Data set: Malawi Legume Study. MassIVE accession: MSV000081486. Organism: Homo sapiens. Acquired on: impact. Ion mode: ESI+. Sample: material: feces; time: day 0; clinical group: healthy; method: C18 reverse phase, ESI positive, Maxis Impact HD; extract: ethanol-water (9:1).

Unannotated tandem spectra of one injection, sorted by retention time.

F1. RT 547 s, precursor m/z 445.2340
mz = { 137.0528, 148.0795, 149.0264, 184.8901, 186.8849, 197.0832, 199.1232, 203.1027, 226.9159, 237.1446, 244.9474, 248.9059, 307.2971, 371.2523, 377.1687, 383.1362, 399.1991, 399.2357, 425.3105, 430.3399, 443.3329, 445.2386 };
height = { 140, 84, 128, 171, 59, 61, 61, 94, 59, 66, 64, 59, 69, 92, 61, 61, 69, 69, 82, 61, 702, 1000 };

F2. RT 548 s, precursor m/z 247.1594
mz = { 80.0177, 80.9470, 84.0793, 87.9763, 104.0059, 124.0863, 125.0894, 133.0757, 148.0826, 161.1144, 202.1214, 204.1233, 206.1364 };
height = { 61, 54, 42, 54, 81, 1000, 149, 38, 118, 35, 54, 35, 81 };

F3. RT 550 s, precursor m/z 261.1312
mz = { 90.9752, 91.9788, 109.0605, 125.0830, 145.0571, 158.9650, 175.1024, 206.1183, 213.0089, 213.9879, 232.1505, 246.0983, 261.1285 };
height = { 58, 55, 49, 55, 104, 70, 149, 64, 64, 61, 82, 64, 1000 };

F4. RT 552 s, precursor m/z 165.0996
mz = { 83.0589, 84.0454, 107.0556, 123.0549, 123.0928, 124.0500, 124.0866, 125.0770, 148.0871, 149.0709 };
height = { 58, 53, 48, 52, 39, 25, 1000, 67, 122, 25 };

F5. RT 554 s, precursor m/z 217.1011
mz = { 80.9472, 82.9371, 90.9721, 97.0737, 131.0199, 132.0834, 134.0720, 148.0059, 148.9281, 163.0940, 164.1225, 172.0907, 190.1218, 203.0685, 217.1036 };
height = { 121, 30, 75, 27, 27, 43, 38, 43, 43, 48, 37, 40, 51, 37, 1000 };

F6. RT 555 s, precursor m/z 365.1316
mz = { 90.9757, 158.9645, 170.0278, 184.8513, 184.8882, 197.0686, 212.0817, 226.9511, 231.0831, 235.1265, 255.9949, 256.0514, 256.2932, 280.9985, 296.8860, 296.9718, 320.8744, 363.0088, 363.1189, 363.1771, 363.2278, 365.1341 };
height = { 253, 211, 79, 79, 115, 62, 112, 194, 56, 62, 66, 53, 59, 62, 66, 72, 69, 89, 102, 82, 164, 1000 };

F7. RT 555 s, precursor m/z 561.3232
mz = { 158.9660, 175.0980, 195.9741, 219.1148, 226.9507, 232.1012, 247.1188, 282.2734, 283.2787, 310.3106, 346.9679, 371.2405, 411.2470, 515.2239, 527.0646, 558.4520, 558.4869, 559.3783, 559.4265, 559.5148, 559.8190, 561.3253 };
height = { 171, 86, 116, 88, 235, 91, 77, 97, 80, 213, 75, 86, 80, 77, 86, 110, 171, 1000, 309, 478, 99, 917 };

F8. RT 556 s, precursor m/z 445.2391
mz = { 89.0597, 90.9729, 147.0109, 180.1071, 183.0995, 195.9725, 240.9438, 244.0438, 251.1162, 253.9271, 285.2453, 331.9424, 333.1125, 341.2028, 399.2352, 399.9348, 401.3320, 404.9787, 442.3661, 443.2312, 443.3345, 445.2411 };
height = { 53, 65, 89, 62, 55, 81, 48, 55, 93, 60, 86, 84, 60, 67, 93, 60, 57, 55, 81, 93, 1000, 766 };

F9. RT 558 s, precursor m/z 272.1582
mz = { 82.9467, 97.0668, 121.0741, 135.0036, 148.0893, 149.0701, 157.0846, 174.0656, 187.0786, 203.0446, 214.1048, 215.1576, 230.1414, 231.1313, 232.1331, 244.1667, 257.0797, 270.2747 };
height = { 95, 138, 90, 196, 249, 95, 116, 101, 185, 122, 132, 122, 1000, 296, 127, 85, 95, 556 };

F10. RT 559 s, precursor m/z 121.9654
mz = { 105.0638, 107.0585, 121.9657 };
height = { 82, 71, 1000 };

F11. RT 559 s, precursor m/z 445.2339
mz = { 80.9488, 105.0036, 125.0963, 128.9526, 133.0778, 151.9808, 158.9527, 162.0072, 205.1148, 226.9492, 253.1418, 261.0697, 264.9479, 308.8932, 331.9565, 345.1791, 375.1429, 399.1863, 399.2305, 420.9980, 443.2117, 443.3364 };
height = { 103, 109, 87, 81, 84, 99, 87, 93, 81, 162, 87, 96, 109, 75, 103, 78, 93, 106, 199, 78, 106, 1000 };

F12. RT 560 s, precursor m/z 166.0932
mz = { 81.0384, 83.0619, 84.0400, 85.0347, 107.0601, 122.0682, 124.0868, 125.0713, 125.0883, 126.9692, 133.8445, 148.0580, 148.0871, 149.0793, 150.1147 };
height = { 24, 49, 18, 17, 49, 13, 1000, 99, 53, 24, 30, 19, 95, 13, 18 };

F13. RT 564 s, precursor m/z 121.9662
mz = { 105.0717, 121.9650 };
height = { 140, 1000 };

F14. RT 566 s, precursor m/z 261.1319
mz = { 90.9700, 107.9656, 126.0254, 137.0916, 158.9569, 161.0973, 165.0932, 174.0711, 188.1123, 202.1171, 261.1316 };
height = { 42, 57, 142, 39, 103, 61, 52, 61, 52, 66, 1000 };

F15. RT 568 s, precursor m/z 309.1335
mz = { 76.0686, 101.0724, 111.0800, 121.0985, 131.0875, 164.1231, 169.0354, 188.1052, 207.1201, 221.1498, 225.1275, 236.0865, 237.0640, 241.0301, 249.1041, 250.1355, 251.1331, 252.1195, 253.1430, 307.1148, 307.1529, 307.1833 };
height = { 244, 410, 218, 231, 256, 295, 372, 372, 308, 398, 256, 256, 321, 231, 218, 282, 244, 231, 218, 333, 1000, 500 };

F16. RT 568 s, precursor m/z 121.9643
mz = { 83.0572, 98.9445, 105.0711, 121.9652 };
height = { 121, 201, 128, 1000 };

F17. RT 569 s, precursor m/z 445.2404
mz = { 109.0669, 141.0891, 164.9182, 176.0391, 177.0847, 204.1044, 208.0967, 213.9858, 223.1853, 259.0433, 263.9596, 264.1109, 281.1387, 307.0992, 309.1245, 312.0439, 312.1529, 317.1848, 389.1625, 443.2204, 443.3295, 445.2402 };
height = { 57, 69, 57, 84, 84, 69, 72, 89, 84, 74, 119, 72, 69, 60, 65, 84, 77, 82, 67, 203, 970, 1000 };

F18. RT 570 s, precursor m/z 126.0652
mz = { 84.0437, 102.9727, 126.0644 };
height = { 178, 105, 1000 };

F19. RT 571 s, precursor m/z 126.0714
mz = { 84.0400, 84.0580, 108.0428 };
height = { 781, 1000, 906 };

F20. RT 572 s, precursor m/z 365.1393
mz = { 90.9740, 151.1032, 158.9611, 184.8900, 217.1269, 226.2169, 226.9519, 229.0479, 254.9014, 261.0792, 267.0489, 279.1514, 289.7580, 297.1356, 305.1585, 310.1274, 321.1416, 347.2159, 363.1283, 363.1814, 363.2485, 365.1345 };
height = { 149, 85, 246, 137, 69, 50, 76, 50, 102, 50, 76, 64, 55, 55, 83, 57, 57, 73, 66, 116, 185, 1000 };

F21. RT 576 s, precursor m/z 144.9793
mz = { 85.0368, 103.9524, 121.9657, 122.9661, 123.9625, 129.0287, 131.9606, 133.9566, 144.9819 };
height = { 12, 13, 1000, 29, 43, 10, 106, 13, 250 };

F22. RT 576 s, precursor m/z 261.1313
mz = { 90.9760, 122.0564, 126.0259, 149.1037, 178.1003, 190.0484, 192.0139, 199.1094, 217.0384, 220.0448, 232.2119, 244.1294, 261.1314 };
height = { 34, 36, 132, 45, 49, 59, 71, 39, 43, 32, 49, 34, 1000 };

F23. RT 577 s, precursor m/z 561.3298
mz = { 158.9614, 223.9576, 226.9502, 249.1480, 252.1264, 258.0117, 271.1071, 282.2809, 285.1104, 287.0054, 310.3201, 311.3072, 336.9512, 368.9481, 407.1427, 457.2784, 502.2943, 504.3034, 515.3145, 559.3022, 559.3870, 559.5164 };
height = { 140, 100, 153, 100, 73, 83, 70, 180, 70, 83, 78, 88, 78, 75, 83, 75, 80, 75, 80, 226, 1000, 539 };

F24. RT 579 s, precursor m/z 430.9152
mz = { 87.9752, 89.0564, 90.9725, 158.9630, 165.0927, 182.0236, 205.1188, 207.9295, 226.9515, 227.9627, 235.9656, 253.1124, 286.2535, 293.1400, 317.0993, 343.1952, 362.1717, 370.1614, 371.2116, 427.3032, 428.3042, 429.2864 };
height = { 95, 102, 95, 138, 82, 98, 72, 66, 1000, 95, 66, 69, 79, 75, 79, 79, 75, 72, 144, 95, 125, 636 };

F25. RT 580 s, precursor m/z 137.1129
mz = { 80.0498, 93.0681, 94.0655, 95.0689, 120.0473, 122.0756 };
height = { 581, 581, 1000, 442, 488, 628 };

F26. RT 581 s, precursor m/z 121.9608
mz = { 121.0581, 121.0779, 121.9659, 122.0690, 122.0954 };
height = { 102, 168, 243, 164, 1000 };

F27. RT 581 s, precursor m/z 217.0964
mz = { 80.9475, 90.9773, 104.8994, 110.0998, 160.0874, 161.0559, 170.0884, 175.0443, 176.1187, 189.1380, 200.1239 };
height = { 1000, 733, 208, 267, 192, 225, 175, 208, 258, 250, 142 };

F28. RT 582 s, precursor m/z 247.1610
mz = { 80.9464, 119.9792, 120.9863, 123.0890, 124.0866, 124.1670, 125.0908, 148.0876, 150.1035, 161.9709, 163.0818, 166.1034, 169.0914, 179.0705, 189.1101, 190.1224, 204.1277, 206.1351, 207.0859, 207.1424, 226.0257 };
height = { 49, 25, 25, 24, 1000, 19, 141, 49, 26, 31, 18, 30, 37, 21, 34, 30, 21, 120, 24, 29, 21 };

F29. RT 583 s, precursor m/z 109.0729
mz = { 92.0464, 95.7793, 109.0754 };
height = { 90, 64, 1000 };

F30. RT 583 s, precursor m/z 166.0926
mz = { 83.0586, 84.0445, 97.0775, 102.9136, 108.0447, 123.0930, 124.0138, 124.0869, 125.0829, 148.0880, 149.0857 };
height = { 54, 49, 19, 15, 25, 23, 27, 1000, 138, 88, 23 };
